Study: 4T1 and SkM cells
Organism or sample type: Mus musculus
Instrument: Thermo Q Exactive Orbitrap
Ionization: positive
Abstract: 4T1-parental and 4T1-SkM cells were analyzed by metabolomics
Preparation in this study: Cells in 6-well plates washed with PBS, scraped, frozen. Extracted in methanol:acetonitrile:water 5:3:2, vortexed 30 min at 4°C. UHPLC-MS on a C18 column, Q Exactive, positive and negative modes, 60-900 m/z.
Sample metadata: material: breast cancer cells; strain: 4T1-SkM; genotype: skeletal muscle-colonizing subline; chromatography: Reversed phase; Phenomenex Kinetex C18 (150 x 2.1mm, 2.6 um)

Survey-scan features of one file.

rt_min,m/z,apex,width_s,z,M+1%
3.98,99.012,8.0e5,31,-,-
3.98,117.028,1.1e6,1,-,-
3.99,115.964,6.8e5,7,-,-
3.99,81.520,2.8e6,4,-,-
3.99,72.937,5.7e5,5,-,-
4.00,112.519,5.5e5,4,-,-
4.00,96.961,4.7e5,3,-,-
4.02,97.969,7.7e5,3,-,-
4.02,91.504,4.7e5,4,-,-
4.02,145.035,9.9e5,30,-,-
4.03,90.507,1.1e6,2,-,-
4.04,84.057,6.0e5,2,-,-
4.05,81.520,3.0e6,4,-,-
4.05,68.993,1.5e6,2,-,-
4.05,90.507,1.1e6,2,-,-
4.06,68.993,1.5e6,4,-,-
4.07,89.507,2.0e7,11,-,-
4.07,90.506,8.0e5,3,-,-
4.07,97.969,6.5e5,2,-,-
4.08,84.057,5.3e5,3,-,-
4.09,88.509,1.1e6,4,-,-
4.10,90.008,1.0e6,2,-,-
4.10,72.937,4.9e5,9,-,-
4.11,77.999,1.1e6,2,-,-
4.11,97.969,7.6e5,5,-,-
4.11,96.961,5.9e5,2,-,-
4.11,112.967,5.7e5,39,-,-
4.11,111.541,4.7e5,8,-,-
4.11,115.964,6.5e5,5,-,-
4.11,179.014,5.3e5,10,-,-
4.11,168.484,5.1e5,8,-,-
4.12,81.520,2.5e6,3,-,-
4.12,99.014,2.3e6,33,-,-
4.12,88.509,1.0e6,3,-,-
4.12,147.970,4.6e5,10,-,-
4.13,299.912,5.6e5,10,-,-
4.13,212.011,5.3e5,22,-,-
4.13,84.057,5.2e5,2,-,-
4.13,201.991,5.0e5,21,-,-
4.14,227.982,3.1e6,13,-,-
4.14,169.977,2.5e6,14,-,-
4.14,96.961,6.0e5,2,-,-
4.14,135.992,5.4e5,14,-,-
4.15,97.514,2.5e6,20,-,-
4.15,90.507,8.8e5,4,-,-
4.18,96.961,5.5e5,4,-,-
4.19,113.964,2.3e7,36,1,2
4.19,199.988,1.4e7,12,1,4
4.19,158.961,9.7e6,16,1,3
4.19,137.987,9.3e6,14,-,-
4.19,171.993,6.1e6,12,1,3
4.19,128.951,4.3e6,15,1,2
4.19,111.984,1.9e6,15,-,-
4.19,304.891,1.4e6,12,-,-
4.19,111.968,1.3e6,15,-,-
4.19,197.992,8.6e5,11,-,-
4.19,276.896,7.5e5,15,-,-
4.19,97.968,6.4e5,2,-,-
4.19,114.964,5.1e5,34,-,-
4.19,186.956,4.4e6,17,1,4
4.19,156.966,4.9e5,18,-,-
4.21,130.966,7.6e5,25,-,-
4.23,81.520,1.9e6,5,-,-
4.23,176.972,1.1e6,33,-,-
4.25,77.999,9.3e5,3,-,-
4.25,88.509,5.3e5,6,-,-
4.29,90.507,4.8e5,5,-,-
4.30,170.985,5.4e5,31,-,-
4.31,139.963,4.8e5,38,-,-
4.33,81.520,1.5e6,2,-,-
4.34,68.993,5.7e5,6,-,-
4.34,141.959,7.8e6,43,-,-
4.36,99.512,1.2e6,30,-,-
4.36,77.999,8.5e5,13,-,-
4.36,115.964,6.9e5,5,-,-
4.38,100.510,5.0e5,26,-,-
4.40,81.520,1.3e6,2,-,-
4.40,131.974,5.2e6,27,-,-
4.40,111.968,9.4e5,12,-,-
4.43,115.964,6.2e5,2,-,-
4.44,159.969,3.7e6,31,-,-
4.44,148.977,5.9e5,38,-,-
4.44,81.520,1.1e6,3,-,-
4.44,172.977,5.6e5,44,-,-
4.46,81.520,1.2e6,2,-,-
4.51,81.520,1.0e6,2,-,-
4.54,81.520,1.0e6,4,-,-
4.64,81.520,9.1e5,1,-,-
4.67,81.520,1.0e6,2,-,-
4.72,110.522,5.4e5,10,-,-
4.74,81.520,9.1e5,4,-,-
4.76,89.507,5.7e5,7,-,-
4.78,81.520,8.6e5,2,-,-
4.86,81.520,1.0e6,5,-,-
4.91,81.520,9.7e5,3,-,-
